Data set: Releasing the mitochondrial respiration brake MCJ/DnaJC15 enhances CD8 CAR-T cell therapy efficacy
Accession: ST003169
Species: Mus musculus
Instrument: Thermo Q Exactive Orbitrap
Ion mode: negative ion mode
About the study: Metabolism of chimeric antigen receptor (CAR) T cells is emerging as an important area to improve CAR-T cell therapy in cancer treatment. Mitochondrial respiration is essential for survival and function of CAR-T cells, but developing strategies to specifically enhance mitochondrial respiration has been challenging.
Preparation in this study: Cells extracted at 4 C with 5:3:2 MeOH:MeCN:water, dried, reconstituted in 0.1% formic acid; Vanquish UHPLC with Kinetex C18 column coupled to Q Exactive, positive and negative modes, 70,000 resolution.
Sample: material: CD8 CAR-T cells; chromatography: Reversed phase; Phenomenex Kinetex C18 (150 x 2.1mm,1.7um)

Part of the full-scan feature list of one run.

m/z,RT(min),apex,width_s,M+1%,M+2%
559.440,2.11,5.6e5,3,43,-
535.349,2.11,3.3e5,3,25,-
443.142,2.11,2.2e5,17,-,-
357.228,2.11,2.1e5,7,-,-
366.163,2.11,1.8e5,9,-,-
97.328,2.11,1.6e5,5,-,-
838.555,2.11,1.4e5,12,-,-
307.183,2.11,1.4e5,3,-,-
885.550,2.12,5.2e5,10,-,-
83.025,2.12,3.2e5,2,-,-
443.196,2.12,2.5e5,17,-,-
345.228,2.12,2.3e5,9,-,-
585.328,2.12,1.6e5,3,-,-
636.474,2.12,1.1e5,3,-,-
253.051,2.12,1.0e5,3,-,-
373.260,2.12,9.7e4,4,-,-
371.084,2.12,8.7e4,5,-,-
319.177,2.12,8.4e4,1,-,-
195.139,2.12,5.6e5,3,-,-
225.113,2.12,2.7e5,4,-,-
607.440,2.12,2.0e5,4,-,-
224.166,2.12,1.6e5,3,-,-
832.535,2.12,1.5e5,14,-,-
396.247,2.12,1.4e5,2,-,-
781.522,2.12,1.0e5,10,-,-
219.088,2.12,8.2e4,4,-,-
146.035,2.12,6.3e4,2,-,-
223.134,2.13,2.4e5,5,-,-
431.220,2.13,1.4e5,2,-,-
371.138,2.13,3.9e5,16,-,-
343.089,2.13,2.5e5,4,-,-
412.170,2.13,2.3e5,7,-,-
366.168,2.13,1.9e5,9,-,-
199.170,2.13,1.3e5,10,-,-
699.516,2.13,1.1e5,2,-,-
295.192,2.13,9.6e4,4,-,-
193.087,2.13,9.3e4,5,-,-
503.286,2.13,8.8e4,2,-,-
199.134,2.13,8.2e4,4,-,-
403.270,2.13,7.8e4,3,-,-
634.373,2.13,7.7e4,1,-,-
421.224,2.13,7.5e4,3,-,-
589.336,2.13,6.8e4,2,-,-
251.060,2.14,3.6e5,14,-,-
341.233,2.14,3.3e5,4,-,-
327.075,2.14,2.2e5,6,-,-
215.092,2.14,1.1e5,5,-,-
343.231,2.14,9.4e4,5,-,-
214.051,2.14,8.4e4,2,-,-
369.265,2.14,8.2e4,3,-,-
796.514,2.14,7.0e4,3,-,-
222.077,2.14,1.8e5,2,-,-
492.181,2.14,1.6e5,1,-,-
235.170,2.14,1.4e5,2,-,-
247.134,2.14,1.1e5,14,-,-
389.237,2.14,7.6e4,2,-,-
405.268,2.15,2.6e5,17,-,-
780.519,2.15,1.9e5,13,-,-
286.211,2.15,1.8e5,4,-,-
417.250,2.15,1.2e5,2,-,-
445.200,2.15,1.1e5,2,-,-
539.326,2.15,7.7e4,4,-,-
385.260,2.15,1.6e5,7,-,-
447.172,2.15,1.5e5,7,-,-
779.506,2.15,1.2e5,4,-,-
723.516,2.15,1.2e5,13,-,-
804.518,2.15,1.2e5,13,-,-
299.044,2.15,7.3e4,2,-,-
74.025,2.15,6.8e4,2,-,-
474.222,2.15,2.0e5,3,-,-
147.959,2.15,9.7e4,5,-,-
137.892,2.15,9.4e4,3,-,-
410.222,2.16,5.4e5,3,21,42
97.328,2.16,2.1e5,3,-,-
347.094,2.16,1.1e5,5,-,-
431.184,2.16,1.1e5,2,-,-
789.547,2.16,9.8e4,3,-,-
790.560,2.16,9.2e4,3,-,-
371.207,2.16,6.9e4,2,-,-
207.139,2.16,2.9e5,3,-,-
326.078,2.16,2.7e5,5,-,-
459.202,2.16,2.0e5,3,-,-
227.202,2.16,1.9e5,25,-,-
244.200,2.16,1.8e5,4,-,-
436.272,2.16,1.6e5,2,-,-
219.103,2.16,1.4e5,3,-,-
93.824,2.16,1.3e5,9,-,-
263.165,2.16,1.2e5,10,-,-
311.186,2.16,9.9e4,7,-,-
429.250,2.16,8.9e4,2,-,-
457.281,2.16,8.8e4,12,-,-
161.100,2.16,8.2e4,4,-,-
874.545,2.16,7.7e4,3,-,-
699.516,2.16,7.4e4,2,-,-
392.284,2.16,7.1e4,2,-,-
826.561,2.16,6.4e4,2,-,-
319.191,2.17,4.6e5,4,36,-
473.218,2.17,4.5e5,3,-,-
299.223,2.17,4.3e5,3,-,-
357.247,2.17,3.7e5,11,-,-
435.239,2.17,2.5e5,4,-,-
422.258,2.17,2.4e5,3,-,-
169.123,2.17,2.2e5,5,-,-
297.207,2.17,2.0e5,5,-,-
367.161,2.17,1.9e5,13,-,-
391.270,2.17,1.2e5,11,-,-
205.123,2.17,1.2e5,4,-,-
355.249,2.17,1.1e5,11,-,-
376.251,2.17,1.1e5,2,-,-
880.555,2.17,9.3e4,4,-,-
405.286,2.17,9.3e4,1,-,-
413.255,2.17,1.2e5,5,-,-
389.255,2.17,1.0e5,7,-,-
242.082,2.17,9.5e4,2,-,-
367.250,2.17,8.1e4,3,-,-
194.082,2.18,5.1e5,2,-,-
267.197,2.18,2.3e5,4,-,-
407.283,2.18,2.0e5,6,-,-
381.195,2.18,1.8e5,15,-,-
113.024,2.18,1.2e5,18,-,-
743.459,2.18,1.1e5,3,-,-
314.242,2.18,1.1e5,6,-,-
343.177,2.18,8.6e4,5,-,-
573.456,2.18,8.4e4,2,-,-
297.134,2.18,8.2e4,3,-,-
431.265,2.18,7.6e4,3,-,-
861.550,2.18,6.9e4,3,-,-
243.160,2.19,5.7e5,3,-,-
353.207,2.19,3.5e5,12,-,-
371.244,2.19,3.5e5,4,-,-
249.150,2.19,2.5e5,5,-,-
415.270,2.19,1.7e5,12,-,-
822.529,2.19,1.1e5,3,-,-
457.211,2.19,8.6e4,5,-,-
253.181,2.19,3.2e5,4,-,-
533.352,2.19,2.9e5,22,-,-
360.276,2.19,2.0e5,3,-,-
279.160,2.19,1.8e5,3,-,-
279.197,2.19,1.0e5,3,-,-
273.171,2.19,9.4e4,5,-,-
598.370,2.19,7.8e4,2,-,-
277.180,2.20,3.4e5,3,-,-
585.492,2.20,2.1e5,3,49,-
528.178,2.20,1.4e5,2,-,-
269.070,2.20,9.1e4,2,-,-
451.291,2.20,4.1e5,13,-,-
261.067,2.20,3.2e5,3,-,-
289.087,2.20,1.2e5,2,-,-
489.425,2.20,1.1e5,3,-,-
618.485,2.20,9.8e4,3,-,-
393.312,2.20,9.1e4,5,-,-
244.164,2.20,8.2e4,2,-,-
344.175,2.20,6.8e4,2,-,-
561.401,2.20,1.8e5,3,-,-
851.547,2.20,1.3e5,2,-,-
408.269,2.20,1.0e5,3,-,-
523.294,2.20,9.6e4,3,-,-
365.233,2.20,8.6e4,4,-,-
779.590,2.20,8.1e4,2,-,-
758.441,2.20,6.5e4,3,-,-
476.876,2.21,5.4e5,2,-,-
378.294,2.21,4.1e5,13,-,-
490.892,2.21,2.6e5,2,-,-
412.172,2.21,2.5e5,5,-,-
486.898,2.21,2.2e5,2,-,-
320.902,2.21,1.9e5,2,-,-
597.368,2.21,1.9e5,14,-,-
242.184,2.21,1.7e5,2,-,-
253.145,2.21,1.7e5,4,-,-
207.105,2.21,1.6e5,2,-,-
413.166,2.21,1.6e5,12,-,-
434.865,2.21,1.4e5,2,-,-
280.931,2.21,1.1e5,2,-,-
405.286,2.21,1.1e5,9,-,-
93.001,2.21,8.8e4,2,-,-
87.801,2.21,5.9e4,1,-,-
808.513,2.21,5.8e4,2,-,-
318.905,2.21,4.0e5,2,-,-
432.868,2.21,4.0e5,2,-,-
193.123,2.21,2.6e5,3,-,-
245.072,2.21,2.4e5,2,-,-
478.873,2.21,1.9e5,2,-,-
492.889,2.21,1.3e5,2,-,-
406.307,2.21,9.9e4,2,-,-
389.237,2.21,9.2e4,2,-,-
302.073,2.21,8.9e4,2,-,-
387.275,2.21,8.5e4,4,-,-
283.269,2.21,7.8e4,3,-,-
316.908,2.22,2.7e5,2,-,-
339.236,2.22,2.2e5,10,-,-
509.261,2.22,2.2e5,8,-,-
464.851,2.22,1.8e5,2,-,-
390.277,2.22,1.7e5,7,-,-
750.544,2.22,1.4e5,11,-,-
757.438,2.22,1.4e5,4,-,-
489.873,2.22,8.9e4,2,-,-
762.585,2.22,7.4e4,2,-,-
407.265,2.22,4.6e5,19,-,-
488.895,2.22,3.7e5,2,-,-
391.289,2.22,3.7e5,13,-,-
579.358,2.22,3.6e5,9,41,-
417.268,2.22,3.4e5,14,-,-
343.267,2.22,2.4e5,14,-,-
611.402,2.22,2.2e5,6,56,-
207.106,2.22,2.0e5,5,-,-
404.328,2.22,1.9e5,12,-,-
359.244,2.22,1.8e5,5,-,-
491.869,2.22,1.5e5,2,-,-
466.310,2.22,1.4e5,5,-,-
417.322,2.22,1.1e5,4,-,-
281.212,2.22,1.1e5,2,-,-
726.544,2.22,1.0e5,4,-,-
195.139,2.22,9.2e4,3,-,-
311.223,2.23,4.8e5,7,-,-
472.882,2.23,2.9e5,2,-,-
293.140,2.23,2.8e5,2,-,-
466.848,2.23,2.0e5,2,-,-
181.160,2.23,1.7e5,3,-,-
346.260,2.23,1.4e5,2,-,-
450.258,2.23,1.4e5,2,-,-
363.185,2.23,1.1e5,9,-,-
653.358,2.23,1.0e5,10,-,-
495.300,2.23,9.8e4,8,-,-
261.985,2.23,8.3e4,3,-,-
191.108,2.23,7.2e4,2,-,-
521.387,2.23,2.2e5,8,44,-
255.139,2.23,2.0e5,2,-,-
355.089,2.23,1.5e5,11,-,-
208.098,2.24,2.7e5,2,-,-
373.260,2.24,1.8e5,4,-,-
565.387,2.24,1.7e5,2,-,-
383.242,2.24,1.3e5,3,-,-
303.181,2.24,4.8e5,3,19,-
125.024,2.24,1.9e5,12,-,-
241.217,2.24,1.6e5,8,-,-
138.020,2.24,9.8e4,12,-,-
331.249,2.24,9.4e4,3,-,-
392.292,2.24,8.5e4,6,-,-
369.265,2.24,7.8e4,3,-,-
323.223,2.24,6.9e4,2,-,-
419.283,2.24,4.3e5,3,23,-
731.568,2.24,3.9e5,3,-,-
515.359,2.24,3.8e5,2,-,-
314.078,2.24,2.8e5,3,-,-
339.179,2.24,2.4e5,3,-,-
387.294,2.24,1.5e5,9,-,-
393.313,2.24,1.4e5,5,-,-
596.348,2.24,1.3e5,25,-,-
308.198,2.24,1.2e5,4,-,-
345.283,2.24,1.1e5,3,-,-
82.041,2.24,8.4e4,3,-,-
375.269,2.24,7.2e4,2,-,-
65.275,2.25,3.4e5,3,-,-
375.310,2.25,3.3e5,6,-,-
325.163,2.25,3.2e5,3,-,-
97.328,2.25,3.2e5,5,-,-
367.223,2.25,3.0e5,15,-,-
183.139,2.25,2.9e5,4,-,-
631.516,2.25,2.9e5,2,30,-
91.022,2.25,2.6e5,3,-,-
611.037,2.25,1.9e5,2,-,-
597.021,2.25,1.8e5,2,-,-
373.278,2.25,9.9e4,4,-,-
136.893,2.25,7.7e4,5,-,-
611.384,2.25,2.4e5,2,-,-
404.292,2.25,1.9e5,14,-,-
279.197,2.25,1.6e5,3,-,-
645.549,2.25,1.1e5,2,-,-
347.262,2.25,9.6e4,4,-,-
373.213,2.25,9.5e4,2,-,-
742.540,2.25,9.1e4,3,-,-
761.516,2.25,8.6e4,4,-,-
461.349,2.25,7.8e4,3,-,-
78.814,2.25,7.7e4,2,-,-
555.339,2.25,6.7e4,2,-,-
399.097,2.26,5.5e5,6,-,-
449.255,2.26,3.4e5,4,-,-
160.936,2.26,2.9e5,9,-,-
415.179,2.26,1.4e5,3,-,-
621.458,2.26,1.3e5,3,-,-
241.108,2.26,1.2e5,8,-,-
137.892,2.26,1.2e5,7,-,-
818.535,2.26,1.2e5,4,-,-
183.103,2.26,1.1e5,10,-,-
452.294,2.26,1.1e5,6,-,-
422.258,2.26,1.1e5,3,-,-
751.548,2.26,1.1e5,4,-,-
327.076,2.26,1.0e5,2,-,-
615.503,2.26,9.9e4,2,-,-
341.181,2.26,8.7e4,2,-,-
687.579,2.26,8.4e4,6,-,-
838.555,2.26,8.2e4,2,-,-
259.180,2.26,2.1e5,3,-,-
468.281,2.26,1.9e5,5,-,-
665.449,2.26,1.9e5,3,56,-
132.900,2.26,1.6e5,4,-,-
353.164,2.26,1.5e5,1,-,-
424.274,2.26,1.4e5,10,-,-
565.377,2.26,1.3e5,2,-,-
789.646,2.26,1.3e5,1,-,-
223.098,2.26,1.1e5,12,-,-
65.386,2.26,1.1e5,2,-,-
293.153,2.26,9.8e4,2,-,-
525.310,2.26,8.4e4,9,-,-
201.077,2.26,7.3e4,4,-,-
586.993,2.26,7.1e4,2,-,-
623.347,2.27,3.1e5,3,52,-
392.317,2.27,3.1e5,21,-,-
405.304,2.27,3.0e5,16,-,-
325.239,2.27,2.2e5,4,-,-
307.201,2.27,2.2e5,3,-,-
438.253,2.27,1.9e5,3,-,-
497.261,2.27,1.9e5,3,-,-
339.254,2.27,1.7e5,5,-,-
732.571,2.27,1.7e5,3,-,-
105.960,2.27,1.4e5,3,-,-
551.362,2.27,1.3e5,4,-,-
641.358,2.27,1.0e5,2,-,-
145.051,2.27,8.8e4,4,-,-
347.094,2.27,7.2e4,3,-,-
97.328,2.27,3.3e5,3,-,-
239.165,2.27,2.0e5,5,-,-
368.219,2.27,1.7e5,17,-,-
421.299,2.27,1.6e5,6,-,-
417.172,2.27,1.6e5,5,-,-
400.097,2.27,1.4e5,4,-,-
385.260,2.27,9.7e4,4,-,-
97.579,2.27,8.1e4,22,-,-
559.385,2.28,3.1e5,3,-,-
383.208,2.28,2.0e5,2,-,-
348.203,2.28,1.7e5,12,-,-
755.424,2.28,1.0e5,2,-,-
515.282,2.28,9.1e4,2,-,-
724.529,2.28,8.8e4,4,-,-
292.203,2.28,8.4e4,5,-,-
614.358,2.28,3.9e5,5,-,-
589.469,2.28,1.8e5,6,59,-
534.354,2.28,1.4e5,10,-,-
213.186,2.28,1.1e5,10,-,-
185.118,2.28,9.2e4,6,-,-
618.484,2.28,8.6e4,8,-,-
417.108,2.29,1.4e5,8,-,-
453.085,2.29,1.0e5,5,-,-
219.088,2.29,1.0e5,2,-,-
257.103,2.29,9.8e4,38,-,-
73.030,2.29,9.3e4,3,-,-
155.002,2.29,8.6e4,1,-,-
542.301,2.29,8.2e4,2,-,-
421.148,2.29,3.6e5,12,-,-
418.344,2.29,3.1e5,17,-,-
375.279,2.29,2.9e5,6,-,-
427.182,2.29,2.0e5,7,-,-
563.249,2.29,1.3e5,19,-,-
429.108,2.29,1.3e5,10,-,-
375.314,2.29,1.2e5,4,-,-
379.065,2.29,1.0e5,3,-,-
134.047,2.29,9.5e4,7,-,-
723.516,2.29,9.3e4,2,-,-
405.267,2.29,9.1e4,2,-,-
726.544,2.29,8.1e4,4,-,-
99.045,2.29,6.8e4,2,-,-
166.994,2.29,4.1e5,42,-,-
357.228,2.29,3.6e5,3,-,-
283.228,2.29,2.3e5,4,-,-
295.228,2.29,2.2e5,5,-,-
361.278,2.29,2.0e5,17,-,-
146.966,2.29,1.8e5,9,-,-
330.292,2.29,1.6e5,32,-,-
392.284,2.29,1.6e5,16,-,-
237.091,2.29,1.4e5,4,-,-
547.422,2.29,1.3e5,11,-,-
66.010,2.29,9.1e4,2,-,-
445.239,2.30,3.6e5,12,-,-
389.330,2.30,2.8e5,28,-,-
747.518,2.30,2.1e5,6,58,-
645.531,2.30,2.0e5,3,-,-
349.215,2.30,1.9e5,4,-,-
463.270,2.30,1.5e5,4,-,-
281.249,2.30,1.3e5,16,-,-
615.360,2.30,1.2e5,9,-,-
707.492,2.30,1.2e5,4,-,-
560.388,2.30,1.1e5,3,-,-
754.503,2.30,9.6e4,3,-,-
487.419,2.30,8.0e4,5,-,-
213.015,2.30,7.9e4,7,-,-
263.165,2.30,7.7e4,2,-,-
411.312,2.30,7.6e4,5,-,-
155.035,2.30,6.6e4,4,-,-
389.322,2.30,5.3e5,31,-,-
537.384,2.30,4.0e5,26,16,-
314.242,2.30,3.1e5,3,-,-
401.141,2.30,2.7e5,15,-,-
383.280,2.30,2.2e5,3,-,-
444.245,2.30,2.0e5,14,-,-
266.151,2.30,2.0e5,24,-,-
377.197,2.30,1.9e5,3,-,-
773.534,2.30,1.4e5,3,-,-
345.168,2.30,1.3e5,15,-,-
844.608,2.30,8.7e4,3,-,-
406.263,2.30,7.1e4,6,-,-
